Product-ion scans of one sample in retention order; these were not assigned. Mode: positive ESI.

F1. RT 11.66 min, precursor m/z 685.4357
x=685.436 y=100

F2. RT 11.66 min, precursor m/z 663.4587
x=123.042 y=2; x=209.080 y=3; x=237.113 y=2
x=295.154 y=2; x=383.138 y=5; x=439.204 y=18
x=440.210 y=4; x=495.267 y=49; x=496.270 y=19
x=497.274 y=3; x=551.328 y=38; x=552.333 y=13
x=553.338 y=3; x=607.391 y=20; x=608.397 y=7
x=661.368 y=2; x=661.430 y=3; x=663.465 y=100

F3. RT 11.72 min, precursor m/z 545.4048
x=123.042 y=4; x=177.086 y=1; x=181.085 y=3
x=195.097 y=1; x=209.079 y=2; x=237.110 y=1
x=239.095 y=2; x=253.108 y=2; x=255.122 y=3
x=267.121 y=2; x=293.135 y=1; x=295.154 y=2
x=459.333 y=1; x=542.265 y=1; x=543.307 y=2
x=543.381 y=3; x=543.510 y=2; x=545.406 y=100

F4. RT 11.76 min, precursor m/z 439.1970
x=121.061 y=75; x=123.042 y=100; x=137.057 y=75
x=163.075 y=81; x=179.067 y=73; x=181.085 y=45
x=193.086 y=90; x=197.081 y=47; x=209.080 y=97
x=211.097 y=50; x=237.109 y=52; x=251.129 y=66
x=255.121 y=43; x=267.123 y=45; x=279.122 y=39
x=295.158 y=44; x=307.155 y=72; x=437.244 y=75

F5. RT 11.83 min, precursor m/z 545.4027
x=123.041 y=4; x=137.059 y=2; x=165.052 y=1
x=179.066 y=2; x=181.088 y=2; x=197.080 y=2
x=209.080 y=1; x=223.097 y=2; x=235.130 y=1
x=237.116 y=2; x=251.128 y=2; x=255.118 y=2
x=277.141 y=2; x=281.132 y=1; x=283.117 y=1
x=487.414 y=1; x=543.392 y=5; x=545.403 y=100

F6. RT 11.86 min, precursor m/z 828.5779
x=400.354 y=6; x=420.325 y=20; x=421.327 y=8
x=422.339 y=100; x=423.342 y=29; x=424.352 y=12
x=440.349 y=14; x=441.355 y=4; x=458.314 y=10
x=459.323 y=5; x=460.318 y=4; x=753.604 y=3
x=756.625 y=31; x=757.628 y=17; x=758.632 y=4
x=792.602 y=6; x=793.608 y=5; x=794.607 y=4

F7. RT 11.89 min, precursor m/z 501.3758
x=123.042 y=4; x=137.060 y=3; x=177.091 y=1
x=179.070 y=2; x=181.083 y=2; x=183.066 y=1
x=195.102 y=2; x=197.079 y=4; x=209.080 y=1
x=223.092 y=2; x=235.128 y=2; x=237.108 y=3
x=255.117 y=2; x=295.153 y=1; x=309.127 y=1
x=351.171 y=2; x=499.368 y=3; x=501.375 y=100

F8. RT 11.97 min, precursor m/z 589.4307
x=123.043 y=4; x=137.057 y=2; x=193.086 y=2
x=195.101 y=2; x=197.081 y=3; x=209.079 y=4
x=223.095 y=2; x=235.131 y=2; x=237.113 y=3
x=263.131 y=2; x=293.137 y=2; x=311.145 y=2
x=329.163 y=3; x=586.357 y=2; x=587.361 y=2
x=587.407 y=2; x=587.498 y=3; x=589.430 y=100

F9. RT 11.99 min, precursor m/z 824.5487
x=420.325 y=100; x=421.327 y=28; x=422.339 y=14
x=438.335 y=10; x=439.337 y=4; x=456.301 y=3
x=752.598 y=17; x=753.599 y=10; x=754.603 y=3
x=756.625 y=4; x=788.575 y=8; x=789.574 y=5
x=790.575 y=4

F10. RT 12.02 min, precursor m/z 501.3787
x=123.042 y=4; x=137.062 y=2; x=181.086 y=2
x=183.064 y=1; x=195.098 y=2; x=197.081 y=1
x=209.079 y=2; x=223.092 y=2; x=235.133 y=1
x=237.110 y=3; x=239.090 y=1; x=251.132 y=1
x=253.106 y=1; x=255.121 y=2; x=305.152 y=1
x=333.155 y=1; x=499.365 y=3; x=501.377 y=100

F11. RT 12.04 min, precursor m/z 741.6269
x=123.042 y=3; x=137.058 y=1; x=179.067 y=1
x=181.088 y=1; x=193.080 y=1; x=195.100 y=1
x=209.078 y=1; x=237.111 y=1; x=251.089 y=1
x=267.119 y=1; x=311.148 y=1; x=385.186 y=2
x=423.194 y=1; x=738.504 y=2; x=739.367 y=1
x=739.502 y=2; x=739.612 y=5; x=741.626 y=100

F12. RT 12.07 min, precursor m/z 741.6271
x=121.064 y=1; x=123.042 y=3; x=137.058 y=3
x=181.083 y=1; x=193.082 y=1; x=195.099 y=2
x=223.093 y=2; x=237.109 y=1; x=253.108 y=2
x=295.155 y=2; x=311.142 y=1; x=367.174 y=1
x=367.215 y=1; x=738.503 y=3; x=739.511 y=1
x=739.607 y=7; x=739.687 y=4; x=741.626 y=100

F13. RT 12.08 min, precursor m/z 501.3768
x=123.043 y=4; x=137.055 y=2; x=179.072 y=2
x=181.083 y=2; x=195.100 y=2; x=197.077 y=1
x=221.115 y=2; x=235.134 y=2; x=237.109 y=2
x=255.125 y=1; x=269.139 y=2; x=293.178 y=2
x=295.157 y=1; x=311.147 y=1; x=369.183 y=1
x=499.266 y=2; x=499.362 y=3; x=501.376 y=100

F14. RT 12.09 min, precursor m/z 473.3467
x=121.062 y=1; x=123.043 y=3; x=137.056 y=1
x=195.099 y=1; x=197.078 y=3; x=203.025 y=1
x=207.098 y=1; x=209.076 y=2; x=237.108 y=2
x=239.122 y=1; x=249.109 y=1; x=255.119 y=1
x=271.109 y=1; x=471.223 y=1; x=471.264 y=1
x=471.331 y=5; x=473.346 y=100

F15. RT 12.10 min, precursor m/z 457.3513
x=123.041 y=4; x=137.055 y=2; x=163.075 y=2
x=164.081 y=1; x=165.056 y=2; x=179.067 y=2
x=179.105 y=2; x=181.085 y=3; x=183.063 y=2
x=193.082 y=1; x=195.096 y=2; x=209.078 y=3
x=235.130 y=2; x=237.110 y=3; x=251.091 y=1
x=253.137 y=2; x=255.121 y=2; x=457.350 y=100

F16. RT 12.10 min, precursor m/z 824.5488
x=398.345 y=3; x=420.325 y=100; x=421.328 y=32
x=422.339 y=20; x=438.334 y=5; x=456.304 y=11
x=457.306 y=4; x=458.300 y=3; x=752.597 y=20
x=753.599 y=10; x=756.627 y=5; x=788.572 y=17
x=789.572 y=9; x=790.574 y=6

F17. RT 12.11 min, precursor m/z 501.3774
x=121.064 y=1; x=123.042 y=4; x=124.046 y=1
x=137.057 y=3; x=179.071 y=4; x=181.085 y=4
x=183.063 y=2; x=193.084 y=2; x=197.073 y=2
x=235.134 y=1; x=237.118 y=2; x=253.103 y=2
x=253.142 y=2; x=255.122 y=3; x=269.139 y=2
x=295.150 y=2; x=499.368 y=3; x=501.378 y=100

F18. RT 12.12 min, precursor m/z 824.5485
x=420.324 y=100; x=421.327 y=25; x=422.339 y=23
x=423.344 y=3; x=438.334 y=5; x=456.300 y=11
x=457.304 y=4; x=458.301 y=4; x=752.595 y=19
x=753.600 y=9; x=756.624 y=6; x=788.572 y=15
x=789.572 y=8; x=790.572 y=7

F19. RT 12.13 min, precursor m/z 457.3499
x=121.062 y=2; x=123.042 y=6; x=137.057 y=2
x=163.072 y=2; x=179.105 y=2; x=181.085 y=2
x=183.066 y=2; x=193.082 y=2; x=197.078 y=2
x=209.080 y=4; x=235.131 y=2; x=237.109 y=2
x=253.137 y=2; x=261.124 y=2; x=307.157 y=2
x=309.163 y=2; x=455.257 y=2; x=457.350 y=100

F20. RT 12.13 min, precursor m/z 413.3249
x=123.043 y=6; x=137.057 y=6; x=149.062 y=2
x=164.079 y=2; x=165.054 y=2; x=181.082 y=3
x=193.084 y=2; x=197.074 y=3; x=207.103 y=4
x=209.080 y=6; x=211.097 y=2; x=223.093 y=6
x=237.110 y=3; x=255.117 y=2; x=267.120 y=3
x=281.135 y=4; x=411.226 y=3; x=413.324 y=100

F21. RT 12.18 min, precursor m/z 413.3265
x=123.042 y=10; x=137.056 y=2; x=179.068 y=2
x=181.086 y=4; x=193.080 y=2; x=197.081 y=3
x=209.081 y=6; x=223.095 y=3; x=237.108 y=3
x=255.122 y=5; x=269.138 y=2; x=279.156 y=2
x=411.167 y=2; x=411.201 y=3; x=411.314 y=3
x=413.326 y=100

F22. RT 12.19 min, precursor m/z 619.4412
x=121.065 y=1; x=123.041 y=2; x=161.092 y=1
x=181.085 y=3; x=205.080 y=1; x=209.083 y=2
x=253.104 y=1; x=263.129 y=1; x=269.133 y=1
x=295.150 y=2; x=329.159 y=1; x=337.199 y=1
x=477.990 y=2; x=540.005 y=2; x=617.327 y=1
x=617.423 y=2; x=617.473 y=2; x=619.441 y=100

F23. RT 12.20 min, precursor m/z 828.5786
x=400.359 y=5; x=420.325 y=47; x=421.328 y=22
x=422.340 y=100; x=423.343 y=28; x=424.353 y=6
x=440.350 y=8; x=458.312 y=8; x=752.599 y=9
x=753.600 y=8; x=756.626 y=27; x=757.630 y=15
x=792.605 y=5; x=793.611 y=5

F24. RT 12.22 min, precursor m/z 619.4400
x=121.061 y=2; x=123.043 y=2; x=179.067 y=1
x=179.106 y=1; x=195.101 y=3; x=197.079 y=3
x=209.079 y=2; x=237.112 y=2; x=249.183 y=3
x=251.129 y=2; x=293.136 y=1; x=305.208 y=1
x=323.149 y=2; x=329.164 y=1; x=477.991 y=3
x=617.313 y=2; x=617.422 y=3; x=619.439 y=100

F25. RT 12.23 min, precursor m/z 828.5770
x=400.358 y=6; x=420.324 y=35; x=421.327 y=15
x=422.340 y=100; x=423.343 y=31; x=424.352 y=7
x=438.335 y=3; x=440.350 y=9; x=458.316 y=8
x=752.593 y=6; x=753.599 y=7; x=756.624 y=31
x=757.629 y=16; x=758.634 y=5; x=792.602 y=6

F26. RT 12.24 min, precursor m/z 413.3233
x=99.080 y=2; x=123.043 y=3; x=179.067 y=2
x=181.079 y=3; x=183.063 y=2; x=193.083 y=3
x=209.080 y=9; x=211.094 y=2; x=223.096 y=9
x=237.113 y=3; x=251.086 y=3; x=267.122 y=3
x=281.134 y=2; x=283.118 y=3; x=295.153 y=2
x=325.162 y=3; x=411.230 y=4; x=413.324 y=100

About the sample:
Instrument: maXis
Material: synthetic N-acyl amide mixture from C22:4 fatty acid
Method: LC-MS/MS positive mode, maXis Q-ToF
Run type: standard
Project: Synthetic mixtures of acyl amides
MassIVE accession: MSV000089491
